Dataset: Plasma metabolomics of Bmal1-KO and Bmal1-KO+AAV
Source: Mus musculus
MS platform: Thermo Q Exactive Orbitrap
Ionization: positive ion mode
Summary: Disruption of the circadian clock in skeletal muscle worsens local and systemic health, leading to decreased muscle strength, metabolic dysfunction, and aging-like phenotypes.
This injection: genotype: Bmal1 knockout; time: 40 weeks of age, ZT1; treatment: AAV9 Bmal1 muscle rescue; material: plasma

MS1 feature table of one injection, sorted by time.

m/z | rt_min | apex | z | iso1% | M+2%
210.083 | 3.57 | 5.6e5 | - | - | -
235.169 | 3.57 | 1.6e5 | - | - | -
229.118 | 3.57 | 1.2e5 | - | - | -
385.135 | 3.57 | 2.9e5 | 1 | 23 | -
129.064 | 3.57 | 2.4e5 | - | - | -
77.039 | 3.57 | 2.0e5 | - | - | -
173.127 | 3.57 | 1.4e5 | - | - | -
110.009 | 3.57 | 4.9e5 | - | - | -
201.123 | 3.57 | 3.1e5 | - | - | -
187.097 | 3.57 | 2.3e5 | - | - | -
143.959 | 3.57 | 2.2e5 | - | - | -
226.044 | 3.57 | 2.1e5 | - | - | -
185.087 | 3.57 | 1.4e5 | - | - | -
222.035 | 3.57 | 1.2e5 | - | - | -
148.047 | 3.58 | 1.9e5 | - | - | -
363.154 | 3.58 | 5.6e5 | 1 | 25 | -
221.041 | 3.58 | 1.7e5 | - | - | -
223.063 | 3.59 | 1.8e5 | - | - | -
144.956 | 3.59 | 1.2e5 | - | - | -
153.091 | 3.59 | 2.4e5 | - | - | -
137.060 | 3.59 | 2.1e5 | - | - | -
196.056 | 3.59 | 1.8e5 | - | - | -
253.179 | 3.59 | 1.3e5 | - | - | -
70.013 | 3.60 | 2.6e5 | - | - | -
111.081 | 3.60 | 1.6e5 | - | - | -
163.111 | 3.60 | 3.5e5 | - | - | -
106.992 | 3.60 | 2.2e5 | - | - | -
141.071 | 3.60 | 1.5e5 | - | - | -
129.055 | 3.60 | 1.4e5 | - | - | -
160.107 | 3.61 | 1.4e5 | - | - | -
139.039 | 3.61 | 1.7e5 | - | - | -
128.951 | 3.62 | 3.7e5 | - | - | -
169.122 | 3.64 | 1.8e5 | - | - | -
275.109 | 3.65 | 1.3e5 | - | - | -
257.146 | 3.67 | 2.6e5 | - | - | -
160.096 | 3.71 | 1.7e5 | - | - | -
255.097 | 3.72 | 5.7e5 | 1 | 13 | -
146.081 | 3.75 | 1.2e5 | - | - | -
148.096 | 3.76 | 1.5e5 | - | - | -
131.070 | 3.77 | 2.2e5 | - | - | -
102.092 | 3.77 | 1.2e5 | - | - | -
125.002 | 3.77 | 1.9e5 | - | - | -
143.081 | 3.78 | 1.9e5 | - | - | -
113.023 | 3.82 | 2.3e5 | - | - | -
282.119 | 3.85 | 4.9e5 | 1 | 13 | -
130.017 | 3.86 | 1.6e5 | - | - | -
267.097 | 3.88 | 7.7e5 | 1 | 13 | -
161.969 | 3.89 | 2.1e5 | - | - | -
204.134 | 3.93 | 1.8e5 | 1 | 9 | -
129.052 | 3.93 | 1.3e5 | - | - | -
169.047 | 3.97 | 3.6e5 | 1 | 7 | -
243.060 | 3.98 | 2.2e5 | - | - | -
221.091 | 4.04 | 1.8e5 | - | - | -
129.054 | 4.05 | 2.2e5 | 1 | 9 | -
274.139 | 4.06 | 1.9e5 | 1 | 14 | -
144.065 | 4.10 | 4.3e5 | 1 | 7 | 4
204.134 | 4.16 | 2.7e5 | 1 | 9 | -
357.139 | 4.16 | 5.1e5 | 1 | 16 | -
148.977 | 4.23 | 6.2e5 | - | - | -
89.060 | 4.26 | 2.2e5 | - | - | -
97.008 | 4.27 | 1.9e5 | - | - | -
128.019 | 4.34 | 1.0e6 | - | - | -
87.044 | 4.37 | 5.3e5 | - | - | -
141.052 | 4.38 | 3.8e5 | - | - | -
244.165 | 4.39 | 2.1e5 | - | - | -
262.037 | 4.40 | 1.1e5 | 1 | 12 | -
126.066 | 4.41 | 1.9e5 | - | - | -
83.022 | 4.46 | 3.0e5 | - | - | -
200.972 | 4.52 | 1.7e5 | - | - | -
161.038 | 4.54 | 2.2e5 | - | - | -
213.123 | 4.56 | 1.1e5 | - | - | -
76.040 | 4.58 | 1.2e5 | - | - | -
146.081 | 4.59 | 6.4e5 | 1 | 6 | -
168.063 | 4.59 | 2.9e5 | 1 | 7 | -
173.078 | 4.60 | 2.1e5 | - | - | -
226.104 | 4.64 | 6.8e5 | - | - | -
240.035 | 4.64 | 1.4e5 | - | - | -
429.219 | 4.65 | 2.5e5 | - | - | -
167.031 | 4.65 | 1.4e5 | - | - | -
85.029 | 4.65 | 3.1e5 | - | - | -
206.127 | 4.67 | 4.7e5 | 1 | 9 | -
343.183 | 4.68 | 1.6e5 | - | - | -
204.200 | 4.68 | 1.2e5 | - | - | -
186.956 | 4.73 | 3.2e5 | - | - | -
84.960 | 4.75 | 3.5e5 | - | - | -
251.063 | 4.78 | 4.6e5 | 1 | 10 | -
113.035 | 4.78 | 6.6e5 | 1 | 6 | -
117.055 | 4.79 | 3.5e5 | 1 | 7 | -
257.146 | 4.79 | 1.8e5 | - | - | -
213.086 | 4.88 | 1.9e5 | - | - | -
219.133 | 4.94 | 7.1e5 | 1 | 11 | -
201.086 | 4.94 | 1.5e5 | - | - | -
154.086 | 5.03 | 3.4e5 | 1 | 8 | -
115.039 | 5.03 | 2.3e5 | - | - | -
83.086 | 5.05 | 1.9e5 | - | - | -
105.003 | 5.14 | 2.5e5 | 1 | 14 | -
116.966 | 5.14 | 1.3e5 | - | - | -
153.955 | 5.14 | 1.2e5 | - | - | -
143.997 | 5.15 | 3.3e5 | - | - | -
102.970 | 5.15 | 2.6e5 | - | - | -
73.065 | 5.26 | 2.8e5 | 1 | 5 | -
141.052 | 5.26 | 1.8e5 | - | - | -
175.047 | 5.28 | 4.9e5 | - | - | -
176.972 | 5.44 | 3.8e5 | - | - | -
375.095 | 5.48 | 2.2e5 | - | - | -
356.069 | 5.48 | 1.7e5 | - | - | -
355.069 | 5.52 | 5.1e5 | - | - | -
393.082 | 5.52 | 1.2e5 | - | - | -
135.945 | 5.54 | 3.4e5 | - | - | -
176.051 | 5.60 | 1.9e5 | - | - | -
191.021 | 5.61 | 3.3e5 | 1 | 8 | -
154.069 | 5.61 | 1.7e5 | - | - | -
242.149 | 5.62 | 1.8e5 | - | - | -
154.050 | 5.63 | 2.0e5 | 1 | 9 | -
243.060 | 5.71 | 1.3e5 | - | - | -
112.051 | 5.73 | 1.2e5 | - | - | -
184.985 | 5.74 | 2.6e5 | - | - | -
244.165 | 5.85 | 3.3e5 | 1 | 12 | -
184.060 | 5.87 | 2.6e5 | 1 | 8 | -
148.018 | 5.87 | 1.8e5 | - | - | -
182.985 | 5.88 | 5.1e5 | - | - | -
122.019 | 5.88 | 1.3e5 | - | - | -
248.148 | 5.90 | 2.6e5 | - | - | -
101.060 | 5.95 | 8.2e5 | 1 | 6 | -
199.107 | 5.98 | 1.6e5 | 1 | 10 | -
224.127 | 6.01 | 3.3e5 | 1 | 13 | -
242.149 | 6.01 | 2.2e5 | 1 | 12 | -
190.107 | 6.02 | 1.4e5 | - | - | -
202.180 | 6.03 | 2.6e5 | 1 | 12 | -
169.133 | 6.04 | 9.7e5 | 1 | 10 | -
255.097 | 6.04 | 7.5e5 | 1 | 12 | -
137.046 | 6.04 | 1.5e5 | - | - | -
146.117 | 6.06 | 1.8e5 | - | - | -
244.165 | 6.07 | 2.7e5 | 1 | 13 | -
174.123 | 6.07 | 3.5e5 | 1 | 7 | -
199.071 | 6.10 | 9.0e5 | 1 | 8 | -
221.053 | 6.10 | 2.1e5 | 1 | 10 | -
200.175 | 6.10 | 1.6e5 | - | - | -
326.086 | 6.11 | 2.4e5 | 1 | 15 | -
199.987 | 6.12 | 1.9e5 | - | - | -
311.207 | 6.12 | 1.9e5 | 1 | 17 | -
100.076 | 6.13 | 1.3e5 | - | - | -
120.024 | 6.14 | 5.3e5 | - | - | -
248.148 | 6.16 | 5.3e5 | 1 | 14 | -
102.034 | 6.17 | 7.0e5 | - | - | -
183.112 | 6.20 | 1.4e5 | - | - | -
241.154 | 6.20 | 5.6e5 | - | - | -
330.059 | 6.22 | 6.7e5 | 1 | 12 | -
178.053 | 6.23 | 8.5e5 | 1 | 6 | 5
200.035 | 6.23 | 2.0e5 | - | - | -
157.083 | 6.23 | 1.9e5 | - | - | -
152.034 | 6.23 | 1.2e5 | - | - | -
115.039 | 6.26 | 2.8e5 | 1 | 6 | -
345.176 | 6.26 | 4.1e5 | 1 | 16 | -
89.108 | 6.27 | 1.3e5 | - | - | -
203.048 | 6.28 | 3.3e5 | 1 | 7 | 5
88.076 | 6.28 | 3.5e5 | - | - | -
256.128 | 6.28 | 1.5e5 | 1 | 12 | -
174.148 | 6.30 | 5.9e5 | - | - | -
83.536 | 6.30 | 1.7e5 | - | - | -
161.598 | 6.31 | 1.8e5 | - | - | -
79.054 | 6.31 | 2.5e5 | - | - | -
156.138 | 6.31 | 1.3e5 | - | - | -
162.099 | 6.31 | 1.2e5 | - | - | -
70.013 | 6.32 | 3.6e5 | - | - | -
87.044 | 6.32 | 3.6e5 | - | - | -
109.074 | 6.32 | 3.3e5 | - | - | -
148.076 | 6.32 | 3.1e5 | - | - | -
74.024 | 6.32 | 1.8e5 | - | - | -
141.071 | 6.32 | 1.2e5 | - | - | -
111.039 | 6.33 | 1.4e5 | - | - | -
204.042 | 6.33 | 1.0e6 | - | - | -
79.054 | 6.33 | 3.6e5 | - | - | -
119.073 | 6.33 | 1.6e5 | - | - | -
77.039 | 6.33 | 8.1e5 | - | - | -
194.088 | 6.33 | 8.0e5 | - | - | -
125.097 | 6.33 | 5.1e5 | - | - | -
250.038 | 6.33 | 1.9e5 | - | - | -
173.102 | 6.33 | 1.6e5 | - | - | -
91.054 | 6.33 | 7.5e5 | - | - | -
155.080 | 6.33 | 5.9e5 | - | - | -
121.078 | 6.33 | 4.7e5 | - | - | -
584.169 | 6.33 | 2.5e5 | - | - | -
118.065 | 6.33 | 2.3e5 | - | - | -
137.069 | 6.33 | 2.0e5 | - | - | -
397.110 | 6.33 | 2.0e5 | - | - | -
78.046 | 6.33 | 1.2e5 | - | - | -
210.050 | 6.34 | 9.5e5 | 1 | 12 | -
104.062 | 6.34 | 2.6e5 | - | - | -
91.028 | 6.34 | 2.2e5 | - | - | -
190.085 | 6.34 | 2.0e5 | - | - | -
331.163 | 6.34 | 1.7e5 | - | - | -
105.070 | 6.34 | 1.5e5 | - | - | -
156.966 | 6.34 | 1.5e5 | - | - | -
183.079 | 6.34 | 1.5e5 | - | - | -
81.521 | 6.34 | 3.0e5 | - | - | -
232.164 | 6.34 | 1.8e5 | - | - | -
159.065 | 6.34 | 1.5e5 | - | - | -
102.013 | 6.35 | 1.7e5 | - | - | -
79.018 | 6.36 | 8.1e5 | - | - | -
